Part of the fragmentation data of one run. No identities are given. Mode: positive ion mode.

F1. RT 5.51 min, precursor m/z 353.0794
#mass/charge;abundance
91.0534;37.8
107.0486;31.8
109.0636;37.8
111.0806;38.5
137.0940;35.1
177.0878;45.3
196.1677;27.7
199.1335;29.1
204.0132;28.4
206.1222;52.1
207.1034;33.8
208.1702;33.8
213.0513;44.6
233.2383;35.8
239.1290;15.5
239.1567;29.7
253.1406;18.9
273.1401;40.6
275.1469;33.1
276.1216;54.7
289.1630;31.8
291.0952;33.8
293.2009;23.6
308.2611;13.5
311.1190;33.1
320.2511;37.8
323.6878;38.5
331.3014;30.4
332.1605;43.2
351.1902;27.0
351.2148;100.0
353.0831;91.2

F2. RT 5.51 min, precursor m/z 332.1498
#mass/charge;abundance
105.0333;54.3
149.0293;5.5
149.0595;100.0
150.0622;16.6
151.0649;4.5
151.1921;4.1
160.9891;5.7
161.9967;4.7
165.1299;7.0
167.0664;5.1
176.0775;4.5
179.0051;5.4
197.0097;4.4
213.0397;4.6
221.1236;5.8
223.0247;4.7
241.0440;6.9
249.0410;5.4
251.0235;4.7
259.1285;4.6
267.0175;5.2
267.0468;6.6
273.0710;5.5
285.0642;5.4
313.2535;4.1
314.2758;5.8
325.1396;5.4
327.0443;4.7

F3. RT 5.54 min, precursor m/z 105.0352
#mass/charge;abundance
77.0364;22.5
95.0517;13.6
105.0353;100.0

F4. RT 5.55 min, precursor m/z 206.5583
#mass/charge;abundance
105.0330;97.1
106.0359;38.0
125.9873;24.6
143.9949;47.4
145.9550;25.7
148.0858;38.6
160.9928;28.1
164.0143;42.1
167.0923;25.1
173.0852;39.2
179.0072;33.9
185.9084;33.3
186.0414;40.4
187.1315;36.8
195.0485;100.0
195.1045;34.5
196.9603;15.2
197.0119;29.2
198.0175;21.1
204.0447;31.6

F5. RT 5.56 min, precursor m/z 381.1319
#mass/charge;abundance
91.0516;3.2
149.0950;4.1
153.9899;4.0
155.0983;3.4
160.9902;5.4
175.1467;3.6
177.1250;3.5
193.0943;3.6
193.1192;4.3
226.1356;6.5
237.1820;4.9
251.0710;3.8
259.0856;3.8
259.1047;4.1
260.2320;4.2
263.2393;4.2
267.1674;5.4
276.1219;5.7
279.2525;3.6
285.1601;4.5
286.0716;4.7
312.1381;7.2
315.1517;3.4
325.1793;4.6
338.1213;5.2
339.1944;3.4
343.1388;4.9
343.2678;3.8
348.2860;4.3
351.1853;5.4
364.1703;4.3
365.2439;4.1
371.1766;4.2
374.2195;4.5
379.2450;17.9
381.1304;100.0

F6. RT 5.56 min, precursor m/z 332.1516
#mass/charge;abundance
91.0535;21.8
93.0815;22.2
95.0910;21.4
105.0330;59.1
129.0550;11.9
149.0587;100.0
150.0659;42.1
151.1409;21.4
151.1751;7.5
160.9928;14.3
176.0803;21.0
182.9732;12.7
193.0528;17.5
197.0162;6.3
200.0362;20.2
210.1651;19.8
251.2067;15.9
263.0779;19.8
263.2490;7.5
267.0438;7.9
273.1831;15.1
275.1009;15.1
288.1962;22.6
290.1760;20.6
299.2571;17.5
305.1142;12.3
311.1790;20.2
315.1217;40.1
330.3135;11.5

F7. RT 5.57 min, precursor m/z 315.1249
#mass/charge;abundance
105.0341;11.3
149.0604;100.0
150.0636;8.8

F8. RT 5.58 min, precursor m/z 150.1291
#mass/charge;abundance
79.0605;1.0
85.9427;1.0
90.9775;0.8
105.0350;3.5
105.0512;0.6
106.0362;0.9
121.0309;1.0
122.0402;0.7
128.0193;1.1
132.0035;1.7
134.0977;0.9
135.1051;5.9
136.0382;1.1
136.1079;0.8
150.1286;100.0

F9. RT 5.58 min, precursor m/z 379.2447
#mass/charge;abundance
83.0850;37.7
111.0786;48.5
125.0984;30.0
149.0586;31.5
165.1275;39.2
209.0529;50.8
209.1392;35.4
223.1318;40.0
235.0810;30.8
245.0279;32.3
245.1401;40.8
255.2254;53.9
273.1897;36.9
284.9517;29.2
297.1057;40.0
313.1445;39.2
321.1294;43.8
333.1953;31.5
337.1019;100.0
338.0946;45.4
338.1047;31.5
338.1157;60.0
339.1871;40.0
339.2201;33.1
341.1949;30.8
342.2545;45.4
343.1572;54.6
345.2433;30.0
355.2061;35.4
359.1742;86.1
359.2233;48.5
370.1841;37.7
377.1804;62.3
377.2240;77.7
377.3561;37.7
379.2445;96.1

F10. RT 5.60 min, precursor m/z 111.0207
#mass/charge;abundance
79.0199;41.5
87.0041;29.0
88.0249;100.0
97.0241;21.6
98.9014;22.2
99.0142;27.8
100.0103;60.2
100.8885;6.2
100.9545;18.2
100.9925;17.0
101.0125;31.8
102.9338;8.0
107.9051;11.9

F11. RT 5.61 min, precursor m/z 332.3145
#mass/charge;abundance
100.0865;34.1
105.0334;58.3
109.1054;30.6
111.1144;27.1
123.0074;24.1
149.0610;62.9
150.0630;38.8
151.0672;35.9
155.1035;24.7
165.0893;16.5
167.0668;32.9
184.1058;25.9
197.1114;31.2
215.0579;36.5
220.0422;34.1
237.0781;17.7
239.1695;12.4
249.1734;27.6
251.0903;8.8
255.0287;30.0
257.1019;34.1
265.9719;17.1
275.1342;28.2
284.2942;53.5
289.1873;17.1
293.1708;35.9
300.1498;3.5
308.0801;19.4
309.2130;34.1
313.2260;8.8
314.2800;25.9
330.2018;24.1
332.3156;100.0

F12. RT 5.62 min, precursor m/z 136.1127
#mass/charge;abundance
117.9528;7.8
136.1125;100.0

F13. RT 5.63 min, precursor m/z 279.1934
#mass/charge;abundance
81.0782;75.8
83.0851;32.2
95.0892;67.7
96.0854;83.9
103.0549;80.6
123.1178;72.6
125.1333;66.1
136.1173;61.3
139.1150;69.3
141.1269;98.3
181.0884;62.9
181.1232;56.5
226.8786;67.7
228.1424;72.6
235.2430;80.6
243.1564;100.0
261.1882;82.2
262.2040;74.2

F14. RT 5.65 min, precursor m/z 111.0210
#mass/charge;abundance
79.0154;95.6
82.0217;98.5
88.0195;100.0
97.0083;94.1
100.0087;91.2
107.0136;94.1

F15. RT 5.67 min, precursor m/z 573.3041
#mass/charge;abundance
97.0986;12.6
99.0411;11.3
227.1364;14.6
239.1416;12.4
239.1847;10.8
241.1185;11.5
245.1402;11.5
245.1620;10.4
257.2377;11.1
258.2870;11.3
273.1767;10.8
276.0624;13.0
284.1428;12.4
311.1299;11.9
313.2737;100.0
314.2809;16.1
318.1763;11.7
337.1158;12.8
346.0131;10.8
351.1818;11.1
360.2313;12.6
369.2304;10.8
416.2515;12.2
468.4849;10.6
495.4622;12.6
514.2922;11.9
526.3997;13.5
536.2212;12.6
536.9911;12.6
537.2825;15.7
553.3990;10.6
554.3686;11.7
555.2885;18.1
571.2472;11.7
571.3288;29.6
571.3909;11.7

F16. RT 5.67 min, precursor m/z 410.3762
#mass/charge;abundance
83.0524;37.9
90.9756;34.3
119.0880;31.4
123.0427;40.0
128.9533;42.8
129.1093;34.3
133.0994;46.4
149.0999;29.3
154.1283;32.2
180.0400;32.9
189.1134;29.3
197.2370;32.2
218.1449;29.3
228.1423;35.0
238.1179;29.3
249.1826;38.6
259.2859;55.7
276.1517;33.6
277.0752;48.6
283.1573;32.2
301.1089;45.7
323.1585;44.3
331.2330;31.4
335.2148;44.3
341.2319;29.3
348.3209;37.1
369.1675;39.3
376.3160;34.3
377.1321;40.0
386.2067;42.8
393.2275;40.0
393.3499;35.7
408.2444;33.6
408.2989;41.4
408.3753;47.1
410.3702;100.0

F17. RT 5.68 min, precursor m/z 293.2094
#mass/charge;abundance
105.0668;100.0
109.9322;53.0
121.0660;72.1
140.1049;79.4
140.1780;19.1
148.8473;60.3
169.0921;70.6
177.1277;88.2
211.0981;61.8
219.1779;47.1
224.0694;55.9
234.1483;70.6
237.1423;47.1
253.1726;76.5
256.1899;83.8
261.0772;67.7
277.2078;25.0
291.1925;50.0

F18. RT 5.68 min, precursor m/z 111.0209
#mass/charge;abundance
87.0069;89.4
88.0218;82.4
97.0260;100.0
98.9013;27.1
98.9646;44.7
98.9884;68.2
99.8556;20.0
99.9113;16.5
100.0316;72.9

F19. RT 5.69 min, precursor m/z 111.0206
#mass/charge;abundance
79.0172;100.0
87.9078;71.6
88.0235;89.2
88.9990;90.5
96.0444;79.7
97.0289;81.1
98.0067;67.6
98.1053;72.9
100.0128;62.2
101.8663;37.8

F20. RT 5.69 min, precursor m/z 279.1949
#mass/charge;abundance
81.0710;42.7
107.0858;47.8
133.1040;18.4
168.1488;50.0
196.0760;25.0
210.9796;55.1
211.1704;33.8
213.1591;43.4
213.9268;41.9
219.1735;100.0
220.8547;13.2
221.1120;28.7
229.0420;27.9
231.9184;19.1
245.1963;9.6
245.2275;27.9
256.0593;46.3
261.1769;17.7
262.1737;33.1
263.2394;19.1
265.2322;30.2

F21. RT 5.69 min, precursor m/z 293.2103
#mass/charge;abundance
95.0464;36.6
107.0879;56.1
113.1014;39.0
115.9639;30.9
127.0709;27.6
133.0672;44.7
149.1000;52.8
149.9176;32.5
151.1106;69.9
167.1104;53.7
171.1037;44.7
212.1259;27.6
217.1349;39.8
223.1349;74.8
226.7736;12.2
226.9475;35.8
229.8137;4.9
235.1940;17.1
236.1993;40.6
247.8806;21.9
251.1577;44.7
275.2133;73.2
283.1507;41.5
289.1972;56.1
293.2136;100.0

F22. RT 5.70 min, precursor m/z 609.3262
#mass/charge;abundance
123.0780;28.6
135.1206;23.1
136.0058;21.0
136.1126;24.0
137.1315;24.0
175.1099;26.9
193.0972;22.3
205.1236;20.6
237.1086;22.3
257.2262;24.4
275.2014;21.4
280.1714;28.1
298.1600;23.5
301.0709;21.4
320.1852;21.0
323.1549;25.2
337.1110;34.4
341.2430;26.9
346.1723;21.0
353.1500;23.5
355.2137;24.4
357.2760;24.8
380.2730;25.6
450.3225;22.7
461.3145;24.4
469.2433;21.4
474.2446;22.7
484.2828;20.6
522.3164;21.4
534.7797;24.4
543.3326;21.9
569.2180;22.7
590.4395;26.0
591.2838;23.5
607.3707;33.2
609.3284;100.0

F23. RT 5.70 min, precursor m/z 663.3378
#mass/charge;abundance
99.0458;21.8
127.0687;16.4
145.1076;24.5
153.0874;20.1
164.1164;16.8
173.0905;16.1
173.1193;21.8
217.1056;16.8
231.1219;23.2
241.0536;21.8
283.2478;17.1
289.1769;17.4
291.2077;18.1
299.1436;17.4
301.1503;17.4
309.1812;17.4
321.1510;16.8
343.2016;16.4
392.1785;17.8
418.2191;19.1
427.6695;23.8
440.2060;20.1
446.2310;17.1
463.2829;19.8
476.2360;19.5
483.3022;18.5
489.2533;23.2
489.2929;23.5
535.3506;20.5
559.1868;16.4
598.8428;18.1
601.2950;19.1
605.3328;16.8
613.4489;17.4
661.3875;20.1
663.3339;100.0

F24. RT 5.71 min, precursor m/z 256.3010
#mass/charge;abundance
81.0763;5.4
105.0728;3.5
125.9225;2.1
138.1330;3.6
141.1220;4.6
142.1333;3.8
143.1054;0.8
153.1686;3.7
192.1110;3.9
193.1966;4.2
201.1439;4.2
203.2210;1.8
203.2409;2.2
211.2067;4.4
214.1159;4.1
214.9321;5.0
217.0556;2.7
221.1829;5.5
222.2023;3.6
232.2517;1.6
247.1696;4.3
250.8062;2.5
256.3010;100.0

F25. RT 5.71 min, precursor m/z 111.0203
#mass/charge;abundance
88.0104;98.7
97.0279;86.9
100.0135;100.0
102.1416;47.4

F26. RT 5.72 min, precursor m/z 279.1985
#mass/charge;abundance
86.0941;24.2
107.0857;22.5
121.1010;19.8
131.9606;21.1
135.1182;27.3
137.0964;25.1
149.0999;20.7
153.0972;19.8
156.8929;18.1
161.0609;19.4
163.1068;26.4
164.1162;24.2
174.1419;27.3
197.9222;12.8
205.7910;5.7
207.0348;25.1
219.1753;100.0
220.1766;27.3
221.0793;22.9
221.1563;30.8
221.1829;27.8
221.2214;11.9
221.2421;11.0
222.1785;17.2
223.8935;19.8
231.7606;18.9
235.1328;31.3
235.1664;23.4
247.1290;21.6
248.1217;28.2
255.8999;19.8
261.2378;22.5
262.1908;16.3
271.0425;13.7
276.9326;8.4
279.2020;46.7

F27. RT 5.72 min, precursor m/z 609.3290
#mass/charge;abundance
121.1010;29.4
123.0823;25.8
178.9999;29.0
194.1216;21.7
201.1496;22.2
211.0922;43.0
218.1477;32.6
237.1115;28.1
245.1431;23.1
249.1448;22.6
252.0906;24.9
253.1059;26.7
265.1089;24.0
313.1727;21.3
331.1676;23.1
337.1071;31.2
349.1295;21.3
357.1425;31.7
357.1779;23.1
358.1490;21.7
365.1393;31.7
368.2567;23.5
374.1887;26.7
375.1980;24.9
381.2436;23.1
485.2158;23.1
523.2534;24.0
567.3317;33.9
588.3881;24.0
591.3096;23.5
607.3098;33.0
607.3187;26.2
607.3501;62.5
607.4299;24.4
607.8272;25.3
609.3226;100.0

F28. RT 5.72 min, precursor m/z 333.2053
#mass/charge;abundance
105.0300;43.2
112.1256;48.8
125.0975;32.8
153.1316;33.6
163.1107;46.4
190.1273;36.8
200.0671;17.6
201.1242;43.2
219.1748;30.4
220.1718;28.8
237.1666;45.6
253.2231;45.6
258.1685;51.2
269.1422;50.4
277.1877;40.8
287.2070;40.8
289.2106;28.8
291.2041;42.4
300.1287;36.0
302.1733;31.2
303.1601;46.4
313.2726;36.8
315.1934;29.6
321.6565;52.0
326.0268;4.8
331.0698;34.4
331.1133;28.0
331.2111;40.0
331.2980;42.4
333.2050;100.0

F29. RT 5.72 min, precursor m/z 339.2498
#mass/charge;abundance
114.0962;12.7
121.1032;34.1
151.1163;30.9
155.1082;38.9
159.0843;32.5
161.9942;42.1
169.1515;16.7
191.0367;27.8
191.1742;43.6
215.0605;28.6
251.1309;31.8
257.2452;27.8
261.1863;26.2
263.0939;34.1
277.1579;23.0
277.2142;51.6
280.1945;28.6
281.1681;35.7
285.0659;34.9
292.1660;32.5
299.1564;37.3
302.1145;48.4
302.1767;20.6
313.0987;38.1
321.2399;32.5
322.2145;24.6
322.2706;38.1
337.1044;87.3
337.1375;39.7
337.2055;36.5
337.2367;100.0
337.7444;11.1
339.2466;87.3

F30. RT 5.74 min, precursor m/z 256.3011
#mass/charge;abundance
109.0990;22.8
119.0901;11.9
121.1031;15.3
129.1250;12.2
135.1158;14.0
143.0697;13.0
153.1291;8.5
177.1541;9.3
191.1852;18.0
194.1909;16.4
196.1678;13.2
203.1727;14.6
209.1190;8.7
219.2112;13.0
221.2065;11.1
222.9386;10.8
237.2156;12.4
238.2374;16.1
239.2105;11.9
240.2753;18.0
254.2756;6.3
256.2986;100.0

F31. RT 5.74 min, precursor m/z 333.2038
#mass/charge;abundance
135.8247;4.5
143.1081;31.6
149.0604;36.8
219.1659;36.8
229.0779;51.9
245.0745;42.8
246.2974;14.3
248.2032;39.8
253.2193;48.1
254.2174;41.4
255.2222;39.8
263.1261;34.6
265.0634;30.8
269.1585;42.8
271.1998;8.3
283.0566;50.4
284.1828;38.4
291.1633;32.3
305.6879;14.3
312.1485;48.9
313.2043;39.1
313.2747;54.9
314.1983;14.3
314.2794;38.4
315.1830;31.6
331.1892;29.3
331.2291;33.8
333.2065;100.0

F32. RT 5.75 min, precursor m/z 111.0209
#mass/charge;abundance
82.9362;31.2
88.0255;83.1
91.0268;14.3
99.0121;100.0
100.0107;76.6
100.0306;92.2
101.0683;59.7
109.0220;97.4

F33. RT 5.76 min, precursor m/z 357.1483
#mass/charge;abundance
100.0644;26.4
109.1031;18.9
119.0879;26.9
121.1010;24.9
124.0735;32.3
131.0864;27.9
141.1031;30.3
142.9347;23.9
143.1483;30.8
147.0848;24.9
149.1339;20.9
157.0974;23.4
165.1658;26.4
176.9052;19.9
177.0826;17.4
205.0608;30.3
218.0184;17.4
245.2335;17.9
255.1396;18.4
255.2318;24.4
263.2405;28.9
272.1544;28.9
299.1606;16.4
302.6682;34.8
314.1772;39.3
322.2609;30.8
326.1346;21.4
328.6805;30.3
329.2062;23.4
337.2874;25.9
340.2728;31.3
346.6536;18.4
355.1506;100.0
355.2313;19.4
355.2799;24.4
357.1514;58.7

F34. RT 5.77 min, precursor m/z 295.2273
#mass/charge;abundance
100.0505;51.9
111.0786;10.5
123.1199;40.1
127.1157;27.8
147.1162;24.7
148.9565;3.7
155.1063;32.7
205.1520;40.7
205.1947;36.4
215.1364;39.5
225.1400;27.1
237.1023;39.5
250.1982;24.7
256.2566;25.9
259.1992;20.4
274.0983;35.2
277.1877;21.0
279.1560;32.7
293.2147;28.4
295.2253;100.0

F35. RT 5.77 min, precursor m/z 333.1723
#mass/charge;abundance
88.1206;33.7
97.9929;40.8
107.0795;58.2
149.0610;38.8
151.1066;44.9
171.0983;44.9
172.1021;60.2
175.0703;53.1
178.0904;54.1
179.1091;51.0
203.1444;18.4
219.1718;39.8
223.1288;67.3
228.2714;43.9
244.0506;41.8
245.0684;31.6
253.2136;100.0
254.2160;48.0
265.2255;36.7
285.1365;30.6
291.1837;54.1
298.1769;38.8
305.1697;67.3
312.1521;74.5
317.2573;37.8
333.1686;60.2

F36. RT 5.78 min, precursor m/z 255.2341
#mass/charge;abundance
93.0700;54.2
97.0674;56.2
109.1157;13.5
111.1164;62.5
113.0972;52.1
125.0976;45.8
136.1242;59.4
137.0965;51.0
143.1103;50.0
147.1139;33.3
149.1315;45.8
150.1370;68.8
157.1499;49.0
171.1297;45.8
186.0877;35.4
187.1725;49.0
191.1799;51.0
192.1911;58.3
193.1884;65.6
193.2078;24.0
199.1647;35.4
209.1105;56.2
213.0893;66.7
213.1242;52.1
213.1910;42.7
219.2138;100.0
220.2163;34.4
221.1890;45.8
237.1116;28.1
237.2121;62.5
238.2192;47.9
239.1992;59.4

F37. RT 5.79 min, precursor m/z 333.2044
#mass/charge;abundance
93.1007;28.7
149.0611;20.1
149.1340;15.8
154.0913;17.2
156.1088;19.0
185.0629;14.0
209.1566;14.0
219.1779;16.5
228.0401;2.1
228.1032;15.4
232.1336;15.8
235.7468;6.1
249.0319;18.3
253.2181;34.8
254.2155;20.1
290.1490;12.5
294.0641;11.8
297.1093;21.5
300.9604;10.8
303.1048;15.8
312.1348;14.7
314.1775;14.7
315.1554;12.5
333.2050;100.0

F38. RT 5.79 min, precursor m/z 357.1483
#mass/charge;abundance
109.0991;27.1
135.1230;18.6
137.0942;27.9
145.1052;27.5
155.1133;15.9
167.1078;21.7
169.1231;19.8
174.0843;21.3
182.1101;17.4
183.0917;14.7
203.1247;25.2
226.9654;14.7
245.2244;17.4
246.2258;28.7
255.0698;14.7
264.2381;20.2
270.1981;23.3
271.0558;21.7
281.1382;14.7
282.2606;21.7
284.1026;18.6
291.2315;14.7
292.2411;22.1
316.1879;22.1
317.1689;17.8
332.1827;15.9
332.2843;15.1
337.1341;21.7
337.2803;19.4
339.1836;21.7
341.3569;17.1
345.2546;18.6
355.1571;86.4
355.2541;20.2
355.2781;23.3
357.1479;100.0

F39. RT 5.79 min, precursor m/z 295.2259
#mass/charge;abundance
83.0850;93.5
99.0498;68.8
123.1177;53.2
137.0919;63.6
149.1413;85.7
151.0773;81.8
152.1138;74.0
160.9701;61.0
175.1389;14.3
189.1243;58.4
211.1762;77.9
227.0554;22.1
229.0119;63.6
231.1703;74.0
235.1635;50.6
237.1852;58.4
248.1595;40.3
256.2313;48.0
263.1361;100.0
267.1447;66.2
271.9380;15.6
284.0858;68.8
293.1127;31.2
293.1672;45.4

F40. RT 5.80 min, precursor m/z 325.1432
#mass/charge;abundance
87.0924;85.5
97.1005;81.6
98.9825;86.9
109.0991;53.9
121.1025;100.0
137.0942;69.8
142.9398;84.2
159.1321;44.7
179.1811;21.1
187.1425;31.6
205.1921;69.8
211.1039;39.5
226.1985;72.4
235.1727;80.3
243.2338;69.8
247.1636;61.8
264.0925;42.1
267.2586;76.3
279.2261;68.4
281.2973;80.3
285.2812;85.5
286.2838;59.2
290.0508;63.1
293.2865;39.5
305.2291;31.6
306.1755;82.9
307.2630;59.2
308.1882;51.3
311.0633;100.0
312.0293;75.0
323.2229;75.0
325.1470;50.0

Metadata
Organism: Homo sapiens
Acquired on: maXis
Run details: material: phone surface swab; time: 4 months after first collection (Time2); method: maXis Impact, ESI positive; extract: ethanol-water (1:1)
Title: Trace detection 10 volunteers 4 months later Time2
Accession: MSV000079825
